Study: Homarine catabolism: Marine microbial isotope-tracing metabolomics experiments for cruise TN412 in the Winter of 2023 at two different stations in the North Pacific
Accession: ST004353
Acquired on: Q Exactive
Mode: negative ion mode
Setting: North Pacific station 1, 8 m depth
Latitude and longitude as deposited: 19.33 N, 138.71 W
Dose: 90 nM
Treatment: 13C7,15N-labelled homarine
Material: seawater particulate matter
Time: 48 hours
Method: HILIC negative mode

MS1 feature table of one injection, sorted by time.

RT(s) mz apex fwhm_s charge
466 312.012 5.5e4 74 -
466 157.011 3.4e4 24 -
466 336.328 3.0e4 8 -
466 273.077 2.3e4 12 -
467 61.001 3.1e5 9 -
467 114.935 6.5e4 7 -
467 238.128 4.0e4 44 -
467 221.154 3.4e4 13 -
468 180.958 4.7e4 32 -
468 111.019 2.8e4 10 -
468 173.957 2.6e4 7 -
469 171.138 5.4e4 16 -
469 473.283 3.3e4 24 -
469 355.099 3.3e4 18 -
470 244.906 3.7e4 44 -
470 123.896 2.5e4 15 -
471 194.906 3.5e4 16 -
472 61.027 5.9e4 17 -
472 123.901 4.3e4 30 -
472 138.941 3.5e4 31 -
472 239.113 2.7e4 31 -
473 148.112 4.3e4 111 -
473 156.942 3.4e4 32 -
473 167.053 3.3e4 14 -
474 95.979 1.3e5 242 -
474 114.935 7.3e4 21 -
474 101.023 3.7e4 7 -
474 246.931 2.8e4 10 -
476 146.024 4.4e4 28 -
476 140.071 2.7e4 5 -
477 141.001 1.0e5 86 -
477 119.034 4.1e4 14 -
477 283.630 3.8e4 10 -
477 139.975 2.8e4 7 -
478 212.876 4.0e4 53 -
478 211.278 3.9e4 60 -
478 154.087 3.5e4 24 -
479 180.958 2.7e4 7 -
481 61.027 7.3e4 17 -
481 144.975 3.2e4 37 -
482 169.098 2.8e5 33 -
482 74.993 1.1e5 19 -
482 188.093 3.9e4 30 -
482 336.328 3.6e4 11 -
482 377.143 3.2e4 35 -
483 560.877 3.8e4 32 -
483 178.072 1.6e5 15 -
483 106.040 1.5e5 4 -
483 161.045 5.2e4 13 -
483 86.024 3.9e4 9 -
483 129.055 2.7e4 20 -
483 226.929 2.4e4 5 -
486 116.071 1.6e5 15 -
487 123.901 4.1e4 16 -
489 61.001 3.0e5 12 -
489 80.916 3.9e4 22 -
490 130.086 1.1e5 15 -
490 199.170 4.5e4 41 -
490 212.131 3.7e4 6 -
490 107.049 3.1e4 4 -
493 312.012 4.0e4 15 -
493 61.007 3.7e4 7 -
493 88.987 3.5e4 18 -
493 166.957 3.1e4 19 -
493 74.993 1.2e5 14 -
493 61.027 7.5e4 7 -
493 221.154 2.1e4 8 -
494 86.024 5.8e4 5 -
494 228.932 4.6e4 14 -
494 239.113 3.3e4 9 -
495 61.017 1.2e5 6 -
495 336.328 2.7e4 11 -
497 214.082 1.1e5 6 -
497 164.035 3.4e4 35 -
497 139.975 2.8e4 7 -
497 244.906 2.4e4 10 -
500 121.051 1.5e5 14 -
500 131.035 1.2e5 12 -
500 159.067 1.1e5 12 -
500 171.067 1.1e5 10 -
500 157.051 8.4e4 12 -
500 61.036 7.0e4 23 -
500 61.027 6.7e4 12 -
500 123.898 2.8e4 6 -
501 108.019 3.2e4 6 -
501 107.049 2.7e4 11 -
502 146.965 7.0e4 52 -
502 61.010 3.6e4 10 -
503 65.013 1.6e5 9 -
503 162.041 1.4e5 15 -
503 61.017 9.4e4 22 -
503 159.029 8.2e4 23 -
503 121.040 4.8e4 10 -
503 317.079 3.9e4 13 -
503 226.927 2.9e4 15 -
503 117.019 2.6e4 7 -
504 92.024 2.2e5 5 -
504 82.029 1.8e5 9 -
504 82.040 1.7e5 9 -
504 68.013 1.7e5 6 -
504 150.067 9.4e4 10 -
504 110.035 9.0e4 12 -
504 111.055 8.8e4 9 -
504 107.024 8.6e4 10 -
504 65.997 8.5e4 6 -
504 86.024 7.9e4 10 -
504 95.024 6.9e4 14 -
504 122.035 6.9e4 10 -
504 138.066 6.7e4 12 -
504 124.051 6.3e4 10 -
504 189.078 6.0e4 10 -
504 175.062 5.6e4 12 -
504 111.019 5.4e4 7 -
504 96.056 4.8e4 10 -
504 108.056 4.4e4 6 -
504 96.008 4.1e4 6 -
504 134.071 3.9e4 11 -
504 93.008 3.8e4 13 -
505 145.051 2.0e5 10 -
505 120.056 1.8e5 5 -
505 105.045 1.7e5 12 -
505 136.051 1.4e5 5 -
505 134.035 1.3e5 5 -
505 148.051 1.3e5 12 -
505 123.055 1.3e5 12 -
505 118.040 1.2e5 14 -
505 163.062 1.1e5 7 -
505 146.072 7.4e4 9 -
505 114.019 7.1e4 5 -
505 90.009 7.0e4 6 -
505 186.078 6.6e4 12 -
505 147.067 6.5e4 5 -
505 173.083 5.7e4 9 -
505 162.067 5.6e4 6 -
505 198.078 5.2e4 11 -
505 125.035 5.1e4 9 -
505 89.013 5.0e4 6 -
505 144.056 4.8e4 6 -
505 146.024 4.3e4 79 -
505 161.045 3.6e4 8 -
505 146.973 3.0e4 7 -
505 150.016 1.5e5 14 -
505 339.124 4.6e4 8 -
505 76.990 3.6e4 8 -
505 115.003 3.1e4 8 -
505 302.001 3.1e4 12 -
505 129.018 2.9e4 18 -
506 190.009 6.0e4 14 -
506 213.013 5.7e4 18 -
506 215.010 3.4e4 42 -
507 129.031 5.1e4 13 -
508 336.080 3.7e4 7 -
508 117.928 2.8e4 9 -
508 116.933 2.6e4 18 -
509 212.018 5.7e4 124 -
509 154.087 2.7e4 7 -
510 106.980 6.1e4 17 -
510 212.876 4.1e4 71 -
512 133.032 2.5e4 6 -
512 144.957 2.1e4 9 -
514 115.039 6.2e4 48 -
514 110.035 6.2e4 8 -
514 96.969 2.8e4 20 -
515 61.027 6.0e4 15 -
516 90.970 2.2e5 5 -
516 100.985 1.8e5 7 -
516 61.017 1.8e5 5 -
516 166.957 3.6e4 18 -
517 121.051 1.4e5 9 -
517 66.009 1.1e5 7 -
517 94.992 3.5e4 19 -
517 188.093 2.3e4 11 -
517 82.040 1.3e5 5 -
517 136.051 1.2e5 6 -
517 109.005 1.1e5 12 -
517 89.013 3.3e4 6 -
517 146.972 2.1e4 9 -
518 82.029 1.2e5 5 -
518 144.056 4.7e4 8 -
518 123.901 3.4e4 16 -
518 226.926 3.1e4 21 -
518 78.918 2.9e4 18 -
522 250.037 4.8e4 49 -
523 214.080 1.6e5 96 -
523 99.044 2.9e4 9 -
524 117.928 3.4e4 6 -
525 114.935 5.0e4 18 -
525 212.134 4.0e4 9 -
525 96.984 3.6e4 9 -
526 115.075 1.7e5 224 -
526 137.035 4.1e4 9 -
526 157.012 4.1e4 15 -
526 72.008 2.9e4 9 -
526 161.083 2.8e4 7 -
527 111.019 5.0e4 24 -
527 164.035 3.5e4 32 -
527 215.010 3.1e4 11 -
527 115.003 2.8e4 9 -
527 473.284 2.6e4 13 -
528 65.013 3.0e5 13 -
528 68.013 2.1e5 15 -
528 123.055 1.6e5 14 -
528 107.024 1.0e5 14 -
528 108.019 6.8e4 24 -
528 96.008 4.7e4 18 -
528 110.043 4.4e4 7 -
528 302.001 4.3e4 6 -
528 146.035 4.0e4 8 -
528 129.032 3.0e4 14 -
529 96.976 1.0e5 68 -
529 96.969 3.1e4 11 -
529 100.039 4.4e4 20 -
529 312.012 4.2e4 54 -
529 184.007 3.9e4 22 -
530 146.045 8.9e4 11 -
530 239.113 2.3e4 8 -
531 92.024 2.8e5 4 -
531 145.051 2.6e5 10 -
531 82.040 2.5e5 14 -
531 120.056 2.5e5 6 -
531 105.045 2.3e5 5 -
531 121.051 2.1e5 6 -
531 131.035 2.1e5 4 -
531 130.040 2.0e5 6 -
531 118.040 1.9e5 4 -
531 171.067 1.7e5 4 -
531 133.051 1.7e5 7 -
531 148.051 1.7e5 4 -
531 157.051 1.6e5 4 -
531 81.045 1.4e5 13 -
531 136.051 1.4e5 10 -
531 147.067 1.2e5 6 -
531 95.024 1.1e5 4 -
531 111.055 1.1e5 21 -
531 90.009 1.1e5 5 -
531 186.078 1.1e5 9 -
531 175.062 9.6e4 6 -
531 138.066 9.4e4 5 -
531 144.056 8.9e4 6 -
531 162.067 8.0e4 11 -
531 61.027 7.8e4 10 -
531 116.024 6.6e4 9 -
531 133.040 6.1e4 9 -
531 198.078 5.9e4 12 -
531 187.062 5.7e4 9 -
531 117.019 4.7e4 7 -
531 125.035 4.7e4 6 -
531 135.056 4.2e4 8 -
531 94.029 3.9e4 12 -
531 185.082 3.1e4 13 -
531 132.983 2.5e4 10 -
532 61.001 2.9e5 3 -
532 82.029 2.2e5 12 -
532 163.062 1.6e5 10 -
532 134.035 1.5e5 14 -
532 150.067 1.3e5 14 -
532 110.035 1.2e5 6 -
532 159.067 9.8e4 16 -
532 146.072 8.3e4 8 -
532 96.056 7.2e4 10 -
532 121.040 7.1e4 5 -
532 177.078 7.0e4 14 -
532 189.078 6.9e4 10 -
532 97.040 6.8e4 15 -
532 190.073 5.8e4 5 -
532 173.083 5.4e4 10 -
532 114.019 4.8e4 24 -
532 202.073 3.8e4 7 -
532 180.052 3.5e4 14 -
532 78.918 3.0e4 13 -
532 173.957 2.7e4 11 -
533 228.932 4.0e4 22 -
533 80.916 3.8e4 45 -
533 116.933 2.7e4 10 -
534 101.023 5.1e4 12 -
535 123.901 3.6e4 33 -
535 78.966 3.1e4 10 -
536 293.177 4.1e4 35 -
536 212.132 3.9e4 33 -
536 199.170 3.5e4 20 -
536 137.986 2.6e4 6 -
537 272.019 5.1e4 42 -
537 160.097 3.6e4 9 -
537 107.049 3.3e4 18 -
538 95.979 1.5e5 101 -
538 283.630 4.0e4 54 -
539 214.082 1.3e5 12 -
539 114.935 5.4e4 10 -
539 188.093 3.6e4 35 -
539 211.278 3.5e4 41 -
539 201.113 2.6e4 8 -
540 145.051 2.2e5 6 -
540 136.051 1.9e5 3 -
540 82.040 1.9e5 6 -
540 120.056 1.7e5 6 -
540 105.045 1.4e5 6 -
540 74.024 4.9e4 18 -
540 77.969 2.7e4 14 -
541 61.017 1.4e5 6 -
541 155.001 5.9e4 12 -
541 246.930 3.9e4 8 -
541 154.947 1.4e5 48 -
541 170.996 1.0e5 129 -
541 212.018 7.0e4 60 -
542 61.002 1.8e5 4 -
542 172.023 8.0e4 12 -
542 117.091 7.2e4 32 -
542 61.027 6.0e4 6 -
542 133.015 4.9e4 11 -
542 114.935 4.5e4 37 -
542 194.906 4.2e4 66 -
542 117.928 2.8e4 15 -
542 336.328 2.6e4 6 -
543 172.957 3.0e5 48 -
543 339.086 3.2e4 7 -
544 99.044 2.4e4 11 -
546 109.005 6.9e4 20 -
546 87.008 4.0e4 42 -
546 106.980 2.9e4 5 -
546 194.939 2.9e4 6 -
547 96.984 2.5e4 16 -
548 61.002 1.7e5 8 -
548 111.019 2.0e4 6 -
549 61.027 4.6e4 10 -
549 93.017 2.9e4 8 -
550 108.995 6.4e4 8 -
550 133.032 2.4e4 6 -
553 137.035 2.0e5 11 -
553 93.045 1.7e5 11 -
553 246.930 4.0e4 18 -
553 173.957 3.8e4 24 -
553 167.053 3.0e4 6 -
554 140.965 8.3e4 34 -
554 95.975 7.9e4 48 -
555 102.055 1.0e5 184 -
556 253.093 1.4e5 10 -
556 136.051 1.3e5 12 -
556 163.062 1.2e5 12 -
556 148.051 1.1e5 12 -
556 130.040 1.1e5 11 -
556 118.040 1.1e5 14 -
556 110.035 1.0e5 12 -
556 122.035 9.8e4 10 -
556 157.051 9.0e4 8 -
556 186.078 7.5e4 15 -
556 147.067 7.2e4 12 -
556 162.067 6.2e4 6 -
556 173.046 5.6e4 6 -
556 166.957 3.1e4 11 -
556 185.082 2.9e4 12 -
556 244.906 2.9e4 7 -
557 105.045 1.9e5 10 -
557 120.056 1.5e5 13 -
557 68.013 1.4e5 6 -
557 123.055 1.1e5 13 -
557 133.051 8.7e4 16 -
557 90.009 7.3e4 11 -
557 116.024 5.0e4 7 -
557 215.010 3.8e4 31 -
557 134.960 3.7e4 22 -
557 228.932 3.7e4 18 -
558 161.045 3.4e4 16 -
558 129.055 3.2e4 36 -
558 172.976 2.8e4 6 -
559 121.051 1.4e5 11 -
559 180.958 8.8e4 34 -
559 156.943 5.6e4 27 -
559 89.013 4.0e4 6 -
559 96.969 3.0e4 22 -
560 171.067 1.2e5 11 -
560 131.035 1.1e5 11 -
560 134.035 1.1e5 11 -
560 116.071 9.4e4 13 -
560 159.067 7.6e4 14 -
560 175.062 6.3e4 8 -
560 96.056 5.0e4 9 -
560 177.078 4.9e4 9 -
560 93.008 4.7e4 10 -
560 198.078 4.7e4 13 -
560 189.077 4.7e4 17 -
560 119.060 3.3e4 6 -
560 160.051 3.2e4 7 -
561 74.993 2.3e5 62 -
561 162.959 7.4e4 19 -
562 82.029 1.4e5 12 -
562 111.055 1.1e5 7 -
562 150.067 1.0e5 13 -
562 65.997 1.0e5 10 -
562 107.024 8.1e4 9 -
562 124.051 7.4e4 13 -
562 114.019 6.3e4 18 -
562 144.056 5.5e4 11 -
562 108.056 5.2e4 9 -
562 268.071 5.0e4 46 -
562 173.083 4.4e4 11 -
562 125.035 4.2e4 12 -
562 101.023 3.6e4 11 -
562 113.035 3.4e4 8 -
563 145.051 1.6e5 12 -
563 151.025 1.0e5 4 -
